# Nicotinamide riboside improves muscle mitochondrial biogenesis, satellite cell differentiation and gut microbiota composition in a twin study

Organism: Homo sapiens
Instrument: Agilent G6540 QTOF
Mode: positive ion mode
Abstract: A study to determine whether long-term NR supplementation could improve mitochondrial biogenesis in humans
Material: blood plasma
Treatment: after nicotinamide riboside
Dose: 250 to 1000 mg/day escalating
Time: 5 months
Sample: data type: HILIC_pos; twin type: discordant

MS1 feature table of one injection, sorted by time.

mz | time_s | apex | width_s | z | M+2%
664.457 | 363 | 5.5e2 | 30 | - | -
377.330 | 363 | 5.2e2 | 7 | - | -
80.947 | 363 | 5.1e2 | 7 | - | -
679.511 | 363 | 3.9e2 | 23 | - | -
358.368 | 363 | 3.7e2 | 21 | - | -
184.072 | 364 | 1.5e3 | 3 | - | -
316.319 | 364 | 5.0e2 | 9 | - | -
227.152 | 364 | 4.6e2 | 8 | - | -
183.110 | 364 | 3.9e2 | 5 | - | -
350.328 | 365 | 1.0e3 | 6 | - | -
193.142 | 365 | 7.9e2 | 6 | - | -
167.012 | 365 | 6.2e2 | 11 | - | -
158.152 | 365 | 4.1e2 | 2 | - | -
707.489 | 365 | 5.6e2 | 34 | - | -
644.493 | 365 | 5.5e2 | 18 | - | -
333.300 | 365 | 5.1e2 | 22 | - | -
176.104 | 365 | 4.5e2 | 7 | - | -
425.366 | 365 | 3.8e2 | 24 | - | -
226.160 | 366 | 8.4e2 | 38 | - | -
147.076 | 367 | 1.2e3 | 6 | - | -
189.087 | 367 | 5.8e2 | 6 | - | -
173.079 | 367 | 5.6e2 | 10 | - | -
139.050 | 367 | 4.7e2 | 17 | - | -
128.080 | 367 | 4.0e2 | 4 | - | -
435.323 | 367 | 7.9e2 | 17 | - | -
105.042 | 367 | 5.1e2 | 6 | - | -
367.150 | 368 | 1.4e3 | 2 | - | -
79.989 | 368 | 4.5e2 | 9 | - | -
409.369 | 368 | 4.1e2 | 10 | - | -
164.092 | 368 | 4.3e2 | 4 | - | -
171.150 | 368 | 3.8e2 | 5 | - | -
584.473 | 369 | 6.5e2 | 16 | - | -
409.372 | 369 | 4.9e2 | 19 | - | -
143.154 | 370 | 4.3e2 | 9 | - | -
339.345 | 370 | 1.5e3 | 26 | - | -
152.038 | 370 | 9.4e2 | 2 | - | -
308.294 | 370 | 8.5e2 | 44 | - | -
210.160 | 370 | 5.2e2 | 14 | - | -
312.326 | 370 | 4.2e2 | 9 | - | -
196.147 | 370 | 4.2e2 | 5 | - | -
380.337 | 371 | 1.1e3 | 21 | - | -
358.092 | 371 | 3.9e2 | 10 | - | -
272.234 | 371 | 5.1e2 | 11 | - | -
351.329 | 371 | 4.6e2 | 11 | - | -
111.055 | 371 | 4.5e2 | 13 | - | -
663.454 | 372 | 1.3e3 | 26 | - | -
392.289 | 372 | 8.7e2 | 25 | - | -
708.507 | 372 | 7.1e2 | 10 | - | -
276.196 | 373 | 8.0e2 | 7 | - | -
266.221 | 373 | 6.9e2 | 4 | - | -
395.358 | 373 | 5.2e2 | 8 | - | -
383.398 | 373 | 1.2e3 | 11 | - | -
428.338 | 373 | 6.9e2 | 11 | - | -
149.024 | 373 | 4.5e2 | 11 | - | -
112.039 | 373 | 4.1e2 | 17 | - | -
336.318 | 374 | 6.1e2 | 10 | - | -
364.342 | 375 | 9.6e2 | 8 | - | -
182.985 | 375 | 5.2e2 | 13 | - | -
180.087 | 375 | 1.0e3 | 11 | - | -
223.989 | 375 | 8.3e2 | 10 | - | -
133.077 | 375 | 4.4e2 | 6 | - | -
182.962 | 375 | 4.4e2 | 7 | - | -
162.076 | 376 | 1.0e3 | 5 | - | -
162.113 | 376 | 8.3e2 | 7 | - | -
615.486 | 376 | 3.7e2 | 31 | - | -
436.343 | 376 | 6.7e2 | 3 | - | -
311.315 | 376 | 4.7e2 | 6 | - | -
257.224 | 376 | 4.3e2 | 20 | - | -
145.097 | 376 | 4.2e2 | 8 | - | -
540.446 | 377 | 9.7e2 | 15 | - | -
145.076 | 377 | 4.8e2 | 16 | - | -
609.194 | 378 | 6.8e2 | 3 | - | -
353.075 | 378 | 5.6e2 | 4 | - | -
209.137 | 378 | 4.3e2 | 3 | - | -
492.126 | 379 | 2.3e3 | 3 | 1 | -
184.145 | 379 | 2.2e3 | 7 | - | -
478.037 | 379 | 2.1e3 | 4 | - | -
477.163 | 379 | 2.0e3 | 3 | - | -
514.110 | 379 | 1.8e3 | 3 | - | -
488.132 | 379 | 1.4e3 | 2 | - | -
159.150 | 379 | 1.2e3 | 3 | - | -
809.521 | 379 | 1.1e3 | 4 | 1 | -
230.122 | 379 | 1.1e3 | 5 | - | -
346.056 | 379 | 1.1e3 | 3 | - | -
540.232 | 379 | 9.6e2 | 3 | - | -
578.100 | 379 | 8.0e2 | 2 | - | -
129.066 | 379 | 7.9e2 | 4 | - | -
336.312 | 379 | 7.6e2 | 2 | - | -
416.147 | 379 | 6.8e2 | 4 | - | -
187.031 | 379 | 6.6e2 | 2 | - | -
205.119 | 379 | 6.3e2 | 7 | - | -
167.021 | 379 | 6.1e2 | 3 | - | -
521.122 | 379 | 5.4e2 | 3 | - | -
646.088 | 379 | 5.4e2 | 3 | - | -
600.468 | 379 | 5.3e2 | 64 | - | -
643.272 | 379 | 4.1e2 | 3 | - | -
347.064 | 379 | 1.7e3 | 4 | - | -
152.032 | 379 | 1.6e3 | 3 | - | -
331.093 | 379 | 1.5e3 | 4 | - | -
151.048 | 379 | 1.3e3 | 3 | - | -
